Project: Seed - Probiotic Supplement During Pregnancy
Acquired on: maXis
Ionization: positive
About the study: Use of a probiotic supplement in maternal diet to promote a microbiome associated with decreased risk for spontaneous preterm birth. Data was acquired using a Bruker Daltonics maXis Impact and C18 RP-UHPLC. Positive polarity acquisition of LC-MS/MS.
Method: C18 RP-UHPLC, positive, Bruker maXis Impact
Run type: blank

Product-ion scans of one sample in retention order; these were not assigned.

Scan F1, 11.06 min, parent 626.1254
Ion m/z	intensity
87.044	3
117.090	8
175.131	5
478.987	6
541.010	13
542.026	3
622.029	8
623.032	100
624.033	21

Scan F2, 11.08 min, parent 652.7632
Ion m/z	intensity
87.044	6
99.080	9
108.085	7
115.074	6
117.091	14
157.122	4
174.072	4
175.132	9
191.020	4
233.174	5
307.104	3
331.208	3
337.108	7
365.148	3
389.254	11
447.294	14
448.299	4
505.333	14
506.342	5
563.379	13
621.419	13
622.422	5
648.438	8
648.777	17
649.110	58
649.445	100
649.779	44
650.110	10
650.443	4
652.767	15

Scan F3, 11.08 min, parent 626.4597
Ion m/z	intensity
79.065	4
99.080	3
117.092	3
157.121	4
175.131	8
223.064	4
309.222	3
356.068	3
371.107	3
393.968	3
477.982	3
478.997	5
539.999	3
541.005	8
559.020	5
623.031	100
624.034	34

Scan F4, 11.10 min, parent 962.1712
Ion m/z	intensity
960.667	100
962.171	26

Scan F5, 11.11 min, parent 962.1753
Ion m/z	intensity
960.667	100
962.172	24

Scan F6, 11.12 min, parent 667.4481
Ion m/z	intensity
115.963	3
337.103	3
648.106	21
648.443	19
648.778	8
649.112	9
664.459	3
667.452	100

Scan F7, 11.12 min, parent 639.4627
Ion m/z	intensity
117.090	55
157.103	21
175.131	33
215.143	19
233.175	18
313.201	19
322.203	21
331.208	26
351.224	44
351.727	19
371.239	30
380.245	77
380.746	26
389.253	76
409.269	89
409.768	49
429.283	20
438.287	92
438.790	23
447.293	87
448.300	18
458.305	17
467.308	100
467.810	45
496.332	61
496.835	31
503.320	19
505.335	45
525.350	27
525.853	27
554.367	20
554.869	17
563.380	25
583.390	26
603.408	24
621.418	29

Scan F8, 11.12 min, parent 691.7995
Ion m/z	intensity
229.108	6
287.145	5
648.444	7
691.796	100

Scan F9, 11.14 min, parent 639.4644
Ion m/z	intensity
117.089	35
157.104	22
175.132	36
186.125	25
233.175	22
313.203	28
322.207	19
331.210	33
342.219	18
351.229	33
351.726	18
371.239	19
380.249	80
380.746	18
389.250	58
409.267	85
409.768	32
429.283	17
437.282	17
438.289	100
438.792	49
439.290	16
447.293	63
448.299	17
467.309	75
467.810	24
495.323	18
496.331	53
496.834	27
505.335	27
516.342	17
524.340	19
525.352	43
525.856	26
554.368	32
563.379	27

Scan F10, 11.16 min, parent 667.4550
Ion m/z	intensity
117.087	1
255.156	1
313.199	1
380.253	1
389.250	1
438.784	1
447.294	1
504.326	1
621.414	1
648.108	5
648.447	5
648.775	3
649.131	1
649.459	1
664.462	2
665.673	1
667.454	100

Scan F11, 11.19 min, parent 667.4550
Ion m/z	intensity
99.079	1
389.244	1
409.267	1
448.304	1
496.333	1
563.381	1
619.404	1
621.410	1
648.107	3
648.443	2
648.772	2
649.103	1
649.454	1
667.454	100

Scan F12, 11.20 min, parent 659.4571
Ion m/z	intensity
115.075	9
117.091	22
175.133	8
186.122	8
233.176	11
313.196	17
331.210	15
342.214	8
351.222	11
380.242	10
380.748	10
387.234	10
389.251	18
408.758	13
409.268	16
437.282	14
438.288	20
438.787	14
447.293	27
448.297	10
466.305	12
467.308	30
467.810	7
487.327	8
495.326	7
496.328	15
503.321	7
505.339	29
524.344	10
525.353	17
553.367	9
561.356	8
563.377	18
621.415	23
657.437	100
657.773	84

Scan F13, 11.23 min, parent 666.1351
Ion m/z	intensity
117.092	81
380.248	84
389.257	80
438.289	51
487.325	56
525.345	65
554.360	68
574.393	51
621.412	50
648.121	100
648.444	84
662.419	62
663.478	87

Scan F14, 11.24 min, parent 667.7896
Ion m/z	intensity
648.106	1
667.789	100

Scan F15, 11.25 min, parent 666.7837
Ion m/z	intensity
117.091	1
175.136	1
351.228	1
380.246	3
389.250	2
410.267	1
438.288	2
438.782	2
447.290	2
467.315	1
467.812	1
496.326	1
505.338	1
525.356	1
563.387	2
621.417	2
648.440	2
648.778	1
663.459	2
663.503	1
664.463	2
666.783	100

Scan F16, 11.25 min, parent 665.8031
Ion m/z	intensity
117.090	55
351.725	50
380.245	54
389.253	85
409.267	100
438.288	46
447.290	53
467.308	52
505.332	50
563.378	77
621.415	40
648.101	51
663.419	46
663.477	71

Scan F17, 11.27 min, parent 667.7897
Ion m/z	intensity
666.784	11
667.119	11
667.455	94
667.789	100
668.010	1
668.124	63

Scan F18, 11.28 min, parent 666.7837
Ion m/z	intensity
186.126	1
331.210	2
351.228	1
380.247	2
389.251	3
390.246	1
409.264	4
409.768	2
438.289	3
447.298	3
467.317	2
505.341	2
563.370	2
662.152	1
663.473	2
666.784	100

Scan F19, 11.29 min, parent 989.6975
Ion m/z	intensity
667.791	2
989.692	100

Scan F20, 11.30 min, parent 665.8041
Ion m/z	intensity
117.092	49
175.131	40
313.199	48
331.206	38
342.218	60
380.244	47
389.246	72
390.258	39
409.266	100
438.283	87
438.784	49
447.291	69
467.306	47
496.330	61
496.827	38
497.332	37
505.336	70
563.376	46
583.393	47
663.467	78

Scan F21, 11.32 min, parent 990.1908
Ion m/z	intensity
337.104	2
667.454	2
990.189	100

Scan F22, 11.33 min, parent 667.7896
Ion m/z	intensity
666.785	2
667.117	3
667.455	88
667.789	100
668.124	61

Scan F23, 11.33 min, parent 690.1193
Ion m/z	intensity
667.457	72
667.788	100
668.121	49
668.459	28
668.789	12
686.458	6
686.802	9
687.134	8
687.473	5

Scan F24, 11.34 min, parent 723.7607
Ion m/z	intensity
667.455	100
667.788	98
667.999	3
668.124	74
668.458	24
668.796	10
669.131	4
669.470	4
685.431	6

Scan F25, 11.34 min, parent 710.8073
Ion m/z	intensity
365.135	6
667.454	22
667.793	31
668.125	20
668.457	8
708.157	5
709.169	15
710.811	100

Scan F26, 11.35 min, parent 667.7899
Ion m/z	intensity
666.783	1
667.116	1
667.455	91
667.790	100
668.124	62

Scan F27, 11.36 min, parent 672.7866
Ion m/z	intensity
99.081	11
108.087	11
115.076	9
117.091	15
118.101	6
137.107	8
157.104	9
175.134	6
389.252	12
447.290	14
505.331	13
506.338	9
563.377	22
564.382	9
621.419	26
622.422	8
668.125	12
668.463	16
668.789	26
669.128	99
669.458	94
669.795	23
672.783	100

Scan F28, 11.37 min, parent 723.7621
Ion m/z	intensity
667.124	4
667.456	93
667.791	100
667.965	3
668.125	60
668.460	28
668.796	15
669.119	5
685.435	6
686.444	4

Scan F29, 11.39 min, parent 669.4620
Ion m/z	intensity
667.455	92
667.789	100

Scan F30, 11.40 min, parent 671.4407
Ion m/z	intensity
667.454	5
667.789	61
668.124	100
668.458	74
668.793	24
669.128	10

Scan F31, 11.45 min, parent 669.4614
Ion m/z	intensity
667.455	92
667.790	100

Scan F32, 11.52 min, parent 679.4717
Ion m/z	intensity
115.074	8
117.089	7
157.101	4
186.124	4
313.194	4
322.201	5
365.139	6
380.247	11
389.246	10
408.261	4
409.271	9
437.277	8
437.778	4
438.283	9
438.788	5
445.280	8
447.296	10
448.289	4
467.308	11
467.808	7
495.325	4
495.824	5
496.328	10
503.317	4
505.331	8
524.338	6
525.354	6
554.366	6
563.383	4
621.420	6
661.783	5
662.466	4
676.787	76
677.122	100
677.456	59
677.786	27

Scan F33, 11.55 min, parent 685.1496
Ion m/z	intensity
129.986	19
216.923	19
330.843	15
351.224	17
389.252	17
409.273	24
438.285	26
447.292	23
467.311	25
525.354	26
525.845	15
563.383	27
667.455	65
667.792	100
668.128	55
679.462	16
682.769	15
683.432	17

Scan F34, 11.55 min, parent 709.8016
Ion m/z	intensity
129.986	3
226.948	5
365.141	4
667.451	8
668.466	3
686.130	17
686.462	26
686.801	89
687.136	100
687.334	4
687.472	66
687.806	26
687.936	4
688.141	10
707.174	15
707.499	8
708.193	6

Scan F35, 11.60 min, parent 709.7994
Ion m/z	intensity
686.127	5
686.467	4
686.804	85
687.136	100
687.468	60
687.806	23
688.138	10
708.174	4

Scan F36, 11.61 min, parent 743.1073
Ion m/z	intensity
129.990	6
686.118	5
686.803	91
687.140	100
687.470	62
687.806	25
688.146	17

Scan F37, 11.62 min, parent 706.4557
Ion m/z	intensity
686.133	7
686.456	5
686.802	100
687.137	88
687.473	49
687.805	27
688.140	10

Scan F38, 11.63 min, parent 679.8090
Ion m/z	intensity
117.090	40
157.103	19
175.131	38
186.123	23
215.144	22
233.173	24
313.199	26
331.207	20
342.217	20
351.226	36
371.241	30
380.245	59
380.750	29
389.249	72
409.266	94
409.770	41
438.288	100
438.790	69
447.291	62
467.310	58
467.810	50
495.317	19
496.332	86
496.831	34
503.320	18
505.333	17
525.355	55
525.850	22
545.369	18
554.369	19
563.379	26
621.419	25
661.449	26
676.789	40
677.120	38
677.451	37

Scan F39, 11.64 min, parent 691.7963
Ion m/z	intensity
226.957	3
505.339	3
621.432	4
667.784	5
668.120	4
687.136	4
687.469	13
687.805	29
688.140	100
688.474	59
688.807	29
689.141	9
691.796	44

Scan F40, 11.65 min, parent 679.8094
Ion m/z	intensity
117.091	35
175.131	24
186.122	32
233.173	18
313.197	25
331.209	20
342.225	21
351.226	29
371.239	24
380.244	63
380.747	25
389.252	34
390.256	15
409.267	73
409.769	21
438.288	100
438.788	41
439.289	17
447.295	47
466.300	15
467.308	86
467.812	35
496.330	58
496.833	35
505.333	23
525.350	39
525.854	20
554.372	25
554.871	16
555.372	15
563.376	15
583.395	16
603.404	16
676.781	20
677.120	20
677.453	23
